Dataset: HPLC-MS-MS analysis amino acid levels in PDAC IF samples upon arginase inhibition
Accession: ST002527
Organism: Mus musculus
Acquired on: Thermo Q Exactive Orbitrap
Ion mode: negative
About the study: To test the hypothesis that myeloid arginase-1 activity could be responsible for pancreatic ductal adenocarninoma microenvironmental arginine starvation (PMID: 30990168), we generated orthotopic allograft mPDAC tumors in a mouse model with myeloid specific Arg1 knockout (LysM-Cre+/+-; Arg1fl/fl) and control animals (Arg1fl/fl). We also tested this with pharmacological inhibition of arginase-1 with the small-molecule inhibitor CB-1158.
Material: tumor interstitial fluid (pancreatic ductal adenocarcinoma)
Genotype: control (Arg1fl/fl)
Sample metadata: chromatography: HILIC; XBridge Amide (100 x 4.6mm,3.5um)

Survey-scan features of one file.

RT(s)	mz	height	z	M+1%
381	106.0411	1.8e4	-	-
382	287.0885	5.1e5	1	12
382	192.0667	9.4e4	-	-
382	245.0931	9.0e4	-	-
382	141.0116	8.2e4	-	-
382	383.0029	4.1e4	-	-
382	298.0699	3.7e4	-	-
382	112.9993	3.5e4	-	-
382	184.0618	3.2e4	-	-
382	142.0147	3.1e4	-	-
382	171.0275	2.9e4	-	-
382	156.9820	2.9e4	-	-
382	159.9924	2.8e4	-	-
382	109.0408	2.7e4	-	-
382	251.9513	2.6e4	-	-
382	119.0315	2.5e4	-	-
382	170.0824	2.2e4	-	-
384	163.0402	2.0e5	-	-
384	100.0039	1.9e5	-	-
384	290.0631	9.6e4	-	-
384	174.0409	7.1e4	-	-
384	269.1756	5.9e4	-	-
384	202.0266	4.7e4	-	-
384	317.0994	4.4e4	-	-
384	274.0204	2.9e4	-	-
384	300.9216	2.7e4	-	-
384	242.0072	2.5e4	-	-
384	213.1499	2.3e4	-	-
385	125.8997	7.6e4	-	-
385	141.0556	2.5e4	-	-
387	117.0499	4.6e4	-	-
387	253.1446	4.4e4	-	-
387	323.0889	3.3e4	-	-
388	135.9711	2.4e5	-	-
388	183.0067	1.1e5	-	-
388	225.0284	8.8e4	-	-
388	345.1306	7.0e4	-	-
388	184.0979	5.1e4	-	-
388	407.2810	5.0e4	-	-
388	185.0038	4.2e4	-	-
388	129.0305	3.8e4	-	-
388	267.1600	3.6e4	-	-
388	105.9790	3.5e4	-	-
388	146.9856	3.4e4	-	-
388	165.0072	3.1e4	-	-
388	149.9691	3.1e4	-	-
388	138.0935	2.9e4	-	-
388	213.0172	2.6e4	-	-
388	144.9966	2.4e4	-	-
390	149.0278	6.0e5	1	6
390	72.9932	4.7e5	-	-
390	173.0047	3.8e5	-	-
390	208.0019	3.6e5	1	9
390	154.0447	3.1e5	-	-
390	112.9857	1.9e5	-	-
390	175.0014	1.5e5	-	-
390	305.0878	1.4e5	-	-
390	250.9817	1.2e5	-	-
390	125.9001	9.8e4	-	-
390	255.0905	9.6e4	-	-
390	377.1141	7.5e4	-	-
390	323.0446	7.1e4	-	-
390	315.0836	6.0e4	-	-
390	169.0274	5.7e4	-	-
390	346.1150	5.7e4	-	-
390	180.0338	5.0e4	-	-
390	103.0037	4.7e4	-	-
390	252.9784	4.5e4	-	-
390	160.0440	4.1e4	-	-
390	277.0201	3.3e4	-	-
390	188.0204	2.9e4	-	-
390	215.0329	2.9e4	-	-
390	227.0252	2.9e4	-	-
390	166.0592	2.3e4	-	-
390	169.0509	2.3e4	-	-
390	328.9008	2.1e4	-	-
391	172.0981	6.8e5	1	7
391	71.0503	3.4e5	-	-
391	261.1341	2.6e5	-	-
391	293.0545	1.5e5	-	-
391	210.9317	1.3e5	-	-
391	309.1708	1.1e5	-	-
391	286.9121	7.4e4	-	-
391	336.9712	6.7e4	-	-
391	84.0094	6.0e4	-	-
391	352.9456	5.7e4	-	-
391	295.0518	5.3e4	-	-
391	220.0646	5.2e4	-	-
391	99.0450	5.1e4	-	-
391	276.0282	4.3e4	-	-
391	154.9476	4.2e4	-	-
391	176.8434	4.1e4	-	-
391	241.0122	3.4e4	-	-
391	193.0718	3.1e4	-	-
391	97.0658	2.9e4	-	-
391	310.9024	2.6e4	-	-
391	232.0466	2.1e4	-	-
391	146.0250	1.8e4	-	-
392	352.0678	5.2e5	1	16
392	172.9581	3.9e5	-	-
